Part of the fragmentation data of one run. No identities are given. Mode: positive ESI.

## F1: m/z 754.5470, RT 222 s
strong (>30%): 737.1885 736.2731 611.1732 503.1902 499.1914 415.2289 386.1104 211.1392 169.0676 86.0968

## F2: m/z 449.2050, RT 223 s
strong (>30%): 449.2009 432.1974 351.1528 291.1350 276.1805 263.1573 263.1371 170.0564 141.1285 120.0819

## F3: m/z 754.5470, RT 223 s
strong (>30%): 735.1250 679.7438 557.2439 427.1000 415.2219 348.1331 297.0584 295.1012 256.1309 86.0958

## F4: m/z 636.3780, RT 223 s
strong (>30%): 617.3728 617.2908 438.1229 388.2283 360.1998 305.1015 263.1396 233.1318 215.1379 197.1247

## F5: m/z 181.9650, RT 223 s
strong (>30%): 164.0171
medium (5-30%): 167.0678 165.0914 164.1086 155.0807 154.1273 148.0503 140.0513 136.1115 136.0186

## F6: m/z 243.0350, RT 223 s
strong (>30%): 228.0977 218.0975 200.0742 198.0655 172.0859
medium (5-30%): 228.0692 225.0607 215.0830 200.0960 145.1139

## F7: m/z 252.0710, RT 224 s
strong (>30%): 234.1121
medium (5-30%): 235.1154
weak (<5%): 236.1190 167.0603 136.0369

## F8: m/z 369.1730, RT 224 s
strong (>30%): 307.1624
medium (5-30%): 354.0974 353.0837 342.1361 341.0774 323.1189 323.0936 308.1684 295.0719 270.0905

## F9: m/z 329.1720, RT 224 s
strong (>30%): 316.1777 313.2182 313.1920 311.1991 275.1358 260.1172 258.1715 245.1288
medium (5-30%): 314.1915 287.1966

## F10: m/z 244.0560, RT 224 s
strong (>30%): 228.1015 219.1475 174.1267 120.0797
medium (5-30%): 229.0786 229.0448 228.0638 202.1227 202.0865 172.0870

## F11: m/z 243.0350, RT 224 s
strong (>30%): 229.0573 219.1540 198.0665 174.1270 120.0820
medium (5-30%): 229.0793 228.1059 226.0459 215.0651 199.1150

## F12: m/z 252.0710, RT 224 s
strong (>30%): 234.1110
medium (5-30%): 236.1331 235.1149 234.0857 234.0209 195.0844 131.0489
weak (<5%): 235.0127 218.0385 212.0486

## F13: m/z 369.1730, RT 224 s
strong (>30%): 369.1710 342.1314 307.1571 257.1860
medium (5-30%): 351.0892 305.0818 258.1879 183.1505 144.1045 86.0988

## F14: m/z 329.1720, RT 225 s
strong (>30%): 316.1783 314.1940 314.0991 313.1906 313.1307 312.1673 311.1961 304.0786 287.0822 158.0583

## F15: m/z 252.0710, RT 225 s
strong (>30%): 235.1177 234.1118 234.0373
medium (5-30%): 237.0132 225.0911 221.0615 195.0290 193.0606 165.0694 69.0722

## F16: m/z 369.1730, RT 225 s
strong (>30%): 257.1858
medium (5-30%): 258.1906 183.1481 160.1323 70.0650
weak (<5%): 369.1778 351.0903 332.1303 211.1435 86.0968

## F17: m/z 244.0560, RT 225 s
strong (>30%): 198.0661 172.0855
medium (5-30%): 229.0498 226.0927 217.1012 200.0814 199.0721 173.0907 145.0788 144.0812

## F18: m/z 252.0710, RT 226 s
strong (>30%): 234.1131 234.0390
medium (5-30%): 236.1169 235.1184 221.0648 213.0899 212.1169 211.0532 210.0635 210.0020

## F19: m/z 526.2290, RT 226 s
strong (>30%): 509.0557 368.1332 271.1092 86.0953
medium (5-30%): 510.0592 508.2273 508.2065 381.1516 301.1548 135.0426

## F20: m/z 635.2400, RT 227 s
strong (>30%): 490.1426 489.1378 438.1328 327.0839 308.0908 288.2024 285.0721 199.1780 120.0799
medium (5-30%): 86.0969

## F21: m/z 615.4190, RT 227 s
strong (>30%): 216.1212
medium (5-30%): 486.1009 401.2617 382.1509 307.1719 261.1163 229.1612 194.1191 183.1510 159.0631

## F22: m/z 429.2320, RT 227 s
strong (>30%): 414.2747 412.2075 330.1785 263.0868 245.0805 243.1688 205.0493 204.0735 203.0708 172.1356

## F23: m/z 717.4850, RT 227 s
strong (>30%): 676.1660 675.1622 666.2480 641.2321 384.1456 376.2119 227.1765 159.0898 153.0573 86.0963

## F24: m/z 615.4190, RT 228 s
strong (>30%): 599.2012 556.2291 539.2056 486.1859 272.1689 271.0995 233.1292 180.1031 86.0967 70.0652

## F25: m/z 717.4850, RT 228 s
strong (>30%): 699.2706 675.1557 533.2095 453.1672 259.0779 194.1161 183.1474 140.0704 120.0828 86.0971

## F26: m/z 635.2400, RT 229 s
strong (>30%): 619.1769 462.1201 461.1318 408.0744 252.1568 227.1730 199.1805 136.0753 120.0767 86.0967

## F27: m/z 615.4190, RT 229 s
strong (>30%): 601.1732 597.1591 485.1599 439.2278 306.1220 229.1593 227.1781 180.0991 120.0771 86.0952

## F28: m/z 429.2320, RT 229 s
strong (>30%): 216.0985
medium (5-30%): 413.0980 412.0776 411.0777 391.0236 385.1412 174.0912 169.1334 160.1318 86.0960

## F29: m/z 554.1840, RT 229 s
strong (>30%): 443.1439 437.0823 397.0865 379.0830 369.0964 351.0834 341.1000
medium (5-30%): 352.0920 323.0876 311.0920

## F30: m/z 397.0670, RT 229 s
strong (>30%): 369.0936 352.0883 351.0837 323.0931 250.1060
medium (5-30%): 379.0822 370.0982 341.0970 326.0750 311.0941

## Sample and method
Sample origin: Lecanicillium psalliotae
Instrument: Xevo TQ MS
This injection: medium: oats; strain: H35
Title: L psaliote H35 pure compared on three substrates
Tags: Hyperparasite fungi
Repository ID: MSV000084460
